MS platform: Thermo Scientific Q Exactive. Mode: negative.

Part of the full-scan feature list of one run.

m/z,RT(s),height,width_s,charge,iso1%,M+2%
141.092,161,2.0e5,7,-,-,-
330.158,161,1.8e5,5,-,-,-
494.257,161,1.2e5,6,-,-,-
260.082,161,2.3e5,7,-,-,-
316.074,161,1.3e5,5,-,-,-
74.990,162,1.4e5,4,-,-,-
173.045,162,1.2e5,5,-,-,-
358.153,162,1.2e5,6,-,-,-
387.211,162,1.1e5,4,-,-,-
269.610,162,6.0e5,5,2,34,-
433.227,162,3.9e5,4,-,-,-
269.118,162,2.7e5,3,-,-,-
88.004,162,1.4e5,6,-,-,-
360.169,162,1.3e5,6,-,-,-
315.075,162,9.9e5,5,-,-,-
336.159,162,8.2e5,11,2,48,-
445.353,162,7.2e5,6,1,30,-
221.154,162,6.9e5,6,1,17,-
510.289,162,4.6e5,6,-,-,-
437.239,162,4.4e5,6,1,29,-
496.272,162,4.3e5,7,1,28,-
119.050,162,4.0e5,5,-,-,-
299.026,162,3.8e5,6,-,-,-
180.842,162,2.8e5,10,-,-,-
167.037,162,2.5e5,2,-,-,-
515.431,162,2.3e5,3,1,39,-
298.046,162,1.9e5,4,-,-,-
372.065,162,1.5e5,4,-,-,-
448.064,162,1.4e5,3,-,-,-
333.206,162,1.3e5,13,-,-,-
479.372,162,1.2e5,5,-,-,-
200.075,162,4.8e5,5,1,15,-
178.844,162,3.4e5,11,-,-,-
511.304,162,3.2e5,6,-,-,-
542.242,162,2.1e5,6,-,-,-
345.149,162,2.0e5,7,-,-,-
215.092,162,1.8e5,4,-,-,-
269.933,162,1.7e5,6,-,-,-
374.045,162,1.5e5,4,-,-,-
389.076,162,1.4e5,4,-,-,-
185.082,162,1.2e5,6,-,-,-
417.170,162,1.2e5,3,-,-,-
262.620,163,6.0e5,6,-,-,-
357.149,163,4.2e5,8,-,-,-
359.047,163,2.7e5,3,-,-,-
349.167,163,2.1e5,8,-,-,-
641.572,163,1.5e5,3,-,-,-
167.144,163,1.5e5,4,-,-,-
371.065,163,7.1e5,5,-,-,-
300.987,163,6.7e5,7,-,-,-
237.092,163,4.3e5,6,-,-,-
613.540,163,4.1e5,9,1,44,-
621.400,163,2.7e5,3,-,-,-
560.398,163,2.6e5,3,-,-,-
107.050,163,2.3e5,5,-,-,-
149.060,163,2.0e5,4,-,-,-
279.160,163,1.9e5,4,-,-,-
229.044,163,1.8e5,3,-,-,-
306.127,163,1.3e5,4,-,-,-
421.298,163,1.1e5,2,-,-,-
95.980,163,1.1e5,18,-,-,-
311.295,163,1.1e5,4,-,-,-
498.289,163,1.0e6,6,-,-,-
179.034,163,6.9e5,8,-,-,-
361.188,163,6.6e5,4,-,-,-
461.118,163,6.0e5,3,1,19,92
301.165,163,5.8e5,4,-,-,-
213.149,163,5.6e5,4,1,16,-
405.207,163,5.2e5,6,1,31,-
459.332,163,2.9e5,5,-,-,-
501.416,163,2.8e5,3,-,-,-
337.168,163,2.7e5,5,-,-,-
420.249,163,2.3e5,5,-,-,-
486.227,163,2.1e5,4,-,-,-
225.092,163,2.0e5,3,-,-,-
400.305,163,1.8e5,3,-,-,-
214.144,163,1.4e5,5,-,-,-
305.096,163,1.3e5,4,-,-,-
263.122,164,3.3e5,4,-,-,-
487.400,164,2.4e5,4,-,-,-
467.242,164,2.2e5,5,-,-,-
532.367,164,2.1e5,4,-,-,-
697.285,164,1.8e5,3,-,-,-
254.882,164,1.8e5,2,-,-,-
191.107,164,1.7e5,4,-,-,-
258.991,164,1.5e5,5,-,-,-
212.129,164,1.4e5,4,-,-,-
111.013,164,1.2e5,8,-,-,-
454.170,164,9.3e5,6,1,28,107
224.027,164,8.3e5,6,-,-,-
397.185,164,5.7e5,5,1,29,-
359.165,164,5.6e5,6,-,-,-
329.096,164,3.8e5,6,-,-,-
479.110,164,2.9e5,3,-,-,-
477.112,164,2.8e5,3,-,-,-
243.196,164,2.1e5,3,-,-,-
462.294,164,1.8e5,3,-,-,-
611.246,164,1.6e5,2,-,-,-
436.243,164,1.5e5,5,-,-,-
561.309,164,1.2e5,3,-,-,-
